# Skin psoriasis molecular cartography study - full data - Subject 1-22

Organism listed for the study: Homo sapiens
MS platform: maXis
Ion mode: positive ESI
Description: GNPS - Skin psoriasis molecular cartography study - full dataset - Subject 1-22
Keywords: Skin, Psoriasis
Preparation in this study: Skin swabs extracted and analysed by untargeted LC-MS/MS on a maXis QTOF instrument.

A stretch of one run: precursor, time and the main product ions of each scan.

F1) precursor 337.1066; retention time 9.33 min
337.1026	100
272.8617	19
246.9111	16
215.1309	23
202.8974	25
200.9567	30
190.9066	32
125.1005	31
97.0678	37

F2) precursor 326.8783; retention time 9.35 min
284.9165	29
283.8799	26
263.8933	26
261.8985	45
252.8822	25
235.9007	23
233.9020	23
217.8789	32
190.9053	23
188.9179	28
158.9633	58
125.0384	38
90.9758	100
80.9474	30

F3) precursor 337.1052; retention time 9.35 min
337.1037	100
335.2990	31
333.0568	8
299.1559	24
273.9435	23
267.1001	26
252.8664	22
218.9796	26
107.9676	35
97.0659	28

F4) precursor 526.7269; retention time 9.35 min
524.8818	37
524.4247	70
507.3817	45
481.6594	43
458.7666	37
393.2276	36
381.3318	40
363.2091	40
320.8691	45
256.9799	63
211.9097	38
190.9009	100
124.0866	44
80.9527	43

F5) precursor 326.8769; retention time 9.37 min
325.3134	36
291.2017	34
260.8185	33
256.9004	34
243.8939	31
243.1463	52
216.9225	45
210.8902	36
190.9042	76
166.9274	41
158.9640	100
104.0077	42
91.9794	39
90.9768	67

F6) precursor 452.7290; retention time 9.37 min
410.2369	52
404.7392	49
345.9057	67
326.8785	43
315.1995	49
305.9125	52
302.8293	56
290.9338	47
284.8154	90
279.9149	76
217.0835	57
216.9228	100
160.9764	77
80.9635	65

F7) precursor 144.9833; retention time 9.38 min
144.9809	73
131.9594	36
123.9649	24
122.9643	35
121.9677	100
103.9568	39

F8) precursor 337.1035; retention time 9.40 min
337.1074	100
335.2153	46
335.1807	36
318.9905	49
248.1311	30
208.9071	28
193.9596	46
187.0345	25
175.0029	27
168.0361	34
155.8472	19
130.0969	52
123.1141	50
97.0659	34

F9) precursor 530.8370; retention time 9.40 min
424.7287	39
381.7971	46
350.8030	36
296.8799	36
296.0215	58
289.7886	38
286.1822	45
244.8602	38
239.2314	38
227.9539	46
226.9532	100
191.1541	47
185.8862	35
184.8873	40

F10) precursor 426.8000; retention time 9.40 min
425.2889	100
424.4870	52
385.2347	34
357.0035	52
336.0129	43
300.8189	48
279.8481	39
258.8891	52
210.9183	46
208.9108	50
190.9041	43
184.8866	68
96.9230	41
90.9772	50

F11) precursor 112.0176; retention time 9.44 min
110.0201	49
109.0180	100
108.0109	19
98.9611	29
98.0057	32
97.0110	46
95.0628	17
89.0009	28
88.0115	44

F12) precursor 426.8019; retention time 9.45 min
425.2773	42
404.2266	44
319.2493	32
297.1371	39
287.2388	48
258.0099	56
253.8660	40
244.0921	32
239.9049	39
226.9552	42
208.9076	49
184.8872	85
101.0585	44
90.9810	100

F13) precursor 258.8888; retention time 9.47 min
161.1602	29
147.0238	42
115.9639	27
90.9757	100

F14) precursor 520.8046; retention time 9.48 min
485.9087	68
458.7404	68
381.3344	54
288.8312	59
270.3095	63
226.9569	68
216.9209	57
208.9133	66
191.9038	57
190.9047	100
184.8926	54
158.9645	62
151.0988	54
123.1161	56

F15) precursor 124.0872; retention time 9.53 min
124.1332	3
124.0878	100
124.0364	7
123.9675	6
123.0902	12

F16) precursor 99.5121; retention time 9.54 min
99.5119	75
97.0112	100
91.9966	32
88.0005	64

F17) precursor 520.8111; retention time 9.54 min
458.7373	41
434.7513	49
396.0358	57
381.3399	49
352.1749	42
291.1916	39
284.8240	65
226.9501	44
216.9228	60
210.9156	40
208.9126	48
190.9006	100
120.9927	48
90.9774	46

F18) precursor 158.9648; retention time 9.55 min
158.9658	17
135.8784	2
118.9654	17
91.0267	8
90.9767	100

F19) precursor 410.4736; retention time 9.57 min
410.4692	100
400.2874	16
391.3373	22
382.9356	19
370.8294	20
342.7841	32
300.8600	20
300.8048	22
297.8333	16
296.9248	22
262.9251	19
216.9250	16
107.9654	19
90.9792	23

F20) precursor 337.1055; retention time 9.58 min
337.1065	100
298.1042	41
226.2160	20
190.9120	29
184.8818	23
170.9371	24

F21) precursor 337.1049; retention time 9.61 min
337.1036	100
325.8760	25
296.8735	32
276.1588	27
272.8913	24
245.8471	35
226.9493	28
224.9740	37
200.8722	34
190.8984	22
184.8846	31
184.0908	45
173.0960	26
89.0591	38

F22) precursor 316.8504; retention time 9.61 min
315.1707	34
295.9118	34
292.8455	29
278.1279	45
216.9250	34
192.9005	32
182.9355	53
178.9059	35
158.9659	30
151.0525	35
151.0354	41
148.9344	100
82.9445	40
80.9483	82

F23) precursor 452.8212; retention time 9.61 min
450.3405	76
433.0735	75
352.7938	79
345.1845	64
314.9378	74
302.8322	66
284.8080	63
283.9902	67
226.9505	64
218.9177	92
216.9279	96
190.0150	72
168.0334	59
139.1535	100

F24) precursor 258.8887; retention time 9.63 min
257.1772	36
237.8954	56
225.1261	22
219.9955	29
208.9163	40
184.8846	37
168.0849	42
92.9791	37
90.9981	48
90.9764	100

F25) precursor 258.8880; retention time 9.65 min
241.2121	19
202.1221	18
190.9045	23
135.9731	20
108.9840	20
90.9759	100

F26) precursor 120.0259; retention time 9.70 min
117.5192	21
111.0214	34
108.5185	100
79.9542	27

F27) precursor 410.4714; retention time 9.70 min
410.4714	100
350.7996	16
345.1407	17
343.1308	21
242.9169	19
240.9102	18
229.9514	20
190.8960	19
148.9322	20
126.0922	19
107.9677	23
90.9755	16
82.9450	23
80.9474	22

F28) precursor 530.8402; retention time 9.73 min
485.7077	29
415.7631	48
398.4126	30
378.9047	32
373.8716	32
352.7977	31
325.1014	38
226.9536	100
218.9178	35
198.0283	31
190.9023	40
162.9140	43
158.9577	31
82.9467	51

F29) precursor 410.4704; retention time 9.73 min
408.4225	72
381.3465	65
372.7500	55
371.8448	80
352.1968	65
295.1020	69
284.0941	100
274.8819	75
226.9554	72
195.1213	72
190.9012	66
178.0826	80
107.9717	63
90.9754	82

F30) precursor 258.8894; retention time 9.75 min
252.9803	11
213.0167	20
200.8669	22
190.0278	37
123.9450	18
90.9771	100

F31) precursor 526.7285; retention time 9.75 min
447.7125	39
442.8338	37
383.3370	42
325.8692	35
307.8940	28
306.9006	36
284.8220	43
216.9254	30
208.9123	29
191.9025	32
190.9045	100
188.9043	34
158.9598	34
105.9303	41

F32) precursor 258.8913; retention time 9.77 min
253.9173	23
213.8970	31
191.9302	23
190.0283	30
90.9776	100

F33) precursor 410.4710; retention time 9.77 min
410.4701	100
384.7554	17
381.7859	13
378.4102	10
364.3130	14
306.8278	12
304.8288	12
247.9342	17
243.2115	10
223.1415	20
216.9156	16
206.8931	15
186.2146	11
150.9332	13

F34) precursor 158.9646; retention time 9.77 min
143.9598	37
102.0886	27
91.1008	13
90.9768	100

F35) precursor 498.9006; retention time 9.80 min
455.3706	45
362.9248	46
295.1019	54
284.8093	61
284.1712	42
280.2971	42
226.9527	100
216.9176	46
206.8898	44
196.8774	42
185.8916	42
182.8898	39
168.0412	55
90.9754	45

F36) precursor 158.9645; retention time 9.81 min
158.9627	14
139.9920	15
108.9862	13
90.9757	100

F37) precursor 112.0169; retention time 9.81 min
110.0701	64
109.0172	88
101.0105	51
100.0140	100
98.0121	74
88.0022	82

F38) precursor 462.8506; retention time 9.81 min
443.1802	55
441.0484	40
402.2305	36
331.0530	31
294.9343	37
284.8214	40
262.0586	35
250.8563	31
227.9565	31
226.9534	31
184.8872	40
158.9631	100
125.1294	40
90.9744	56

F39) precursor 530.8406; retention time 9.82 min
527.9643	42
394.8884	51
362.9320	55
346.7829	65
293.1345	46
284.8482	42
267.8442	51
247.8803	40
242.8947	46
226.9504	89
190.9024	100
184.8919	49
171.1399	53
80.9472	41

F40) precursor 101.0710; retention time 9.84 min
101.0707	100
98.0084	52
84.5349	4

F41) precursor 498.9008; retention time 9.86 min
497.2327	35
496.5414	30
455.7636	32
362.9243	32
352.7907	29
311.1642	31
306.8903	30
284.8164	34
283.2206	29
252.8735	30
226.9509	100
205.1609	39
190.9042	37
90.9736	34

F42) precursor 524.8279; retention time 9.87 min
522.5984	77
362.7928	39
337.9838	49
321.8618	30
320.8611	33
260.1864	37
218.9232	41
209.1320	46
190.9064	100
184.8863	44
175.1135	33
133.1050	40
111.1157	28
90.9793	39

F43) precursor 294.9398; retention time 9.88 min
293.1692	30
279.0342	11
270.9806	17
265.8801	9
235.1077	38
226.9522	64
210.0993	32
182.8874	31
169.1229	44
161.8629	17
158.9630	100
90.9782	78

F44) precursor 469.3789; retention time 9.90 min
469.3795	64
467.8333	46
467.5375	100
454.3149	40
403.8112	36
373.8446	37
352.8014	57
272.8684	51
254.8775	37
219.0677	38
200.9568	46
181.9608	41
154.9252	36
89.0572	53

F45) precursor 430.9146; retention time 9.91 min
430.9208	21
429.2814	30
429.2388	29
386.3550	23
298.0015	26
294.9448	41
265.9640	26
258.0164	23
228.9538	23
227.9507	22
226.9508	100
206.8984	23
158.9641	31
90.9771	30

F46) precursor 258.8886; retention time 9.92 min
236.0288	24
213.1122	31
210.7940	9
205.8731	25
138.1073	38
90.9752	100
82.9466	24

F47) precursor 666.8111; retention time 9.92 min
629.1082	27
530.8235	26
501.7326	32
462.8417	32
430.9170	64
389.2677	27
384.1465	24
364.2022	27
362.9298	73
287.0975	37
252.8725	39
238.2667	26
226.9534	100
186.8849	35

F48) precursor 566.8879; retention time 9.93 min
564.9927	30
564.6620	24
542.6363	40
523.4202	32
450.7833	26
431.9207	25
430.9098	100
362.9284	100
294.9387	26
255.1218	27
226.9519	91
216.9191	33
158.9657	26
90.9768	26

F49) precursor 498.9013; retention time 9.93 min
497.3513	17
496.8283	23
430.9131	21
388.8479	18
362.9271	24
353.2157	21
320.8639	17
295.9355	18
294.9594	22
294.9374	20
227.9486	29
226.9532	100
158.9642	75
90.9772	50

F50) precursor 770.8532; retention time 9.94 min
736.9167	14
694.2615	17
566.8182	14
498.8983	19
431.9446	15
430.9069	26
362.9228	61
362.7844	15
259.7307	14
252.8749	15
226.9513	100
189.1992	19
184.0556	14
158.9631	45

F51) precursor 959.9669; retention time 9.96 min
959.9612	100
915.5308	19
863.0419	24
821.5223	19
806.5769	17
773.9200	18
622.7808	17
411.2388	18
379.1323	29
308.9021	18
306.8963	17
158.9619	17
140.0697	19
125.0315	21

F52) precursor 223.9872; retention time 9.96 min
200.9681	87
184.9851	39
179.9820	52
166.0984	27
161.9694	100
158.9710	62
156.9830	35
155.9733	25
143.9617	45
140.9917	41
124.9581	29
117.9784	27
114.9551	40
84.9593	29

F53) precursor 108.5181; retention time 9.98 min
107.0172	47
106.0132	14
105.0164	18
101.0065	15
100.0142	28
98.0126	100
97.0113	16
96.0120	29
89.9718	15
89.0084	18
88.0022	15
87.0046	42
86.0070	28
79.0165	27

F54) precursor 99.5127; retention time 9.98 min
98.0066	28
97.0285	29
97.0093	100
96.0734	6
96.0111	7
89.0084	7
88.0236	40
88.0037	27
87.0051	6
83.0625	6
79.0205	7
78.9977	11
78.0002	6

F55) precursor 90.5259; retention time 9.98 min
89.0028	3
88.0227	100
88.0047	22
87.0028	5
79.0183	53
78.9953	6

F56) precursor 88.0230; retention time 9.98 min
88.0199	100
79.0165	81
76.9301	81

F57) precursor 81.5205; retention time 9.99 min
79.0179	100

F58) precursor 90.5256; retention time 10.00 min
88.9990	15
88.0232	100
87.0032	30
82.1159	6
81.0403	9
81.0117	12
79.0177	71
77.9984	14

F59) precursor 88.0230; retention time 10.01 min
88.0235	71
86.0081	100
84.9264	69

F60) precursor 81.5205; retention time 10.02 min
79.0643	17
79.0175	100
78.7570	42
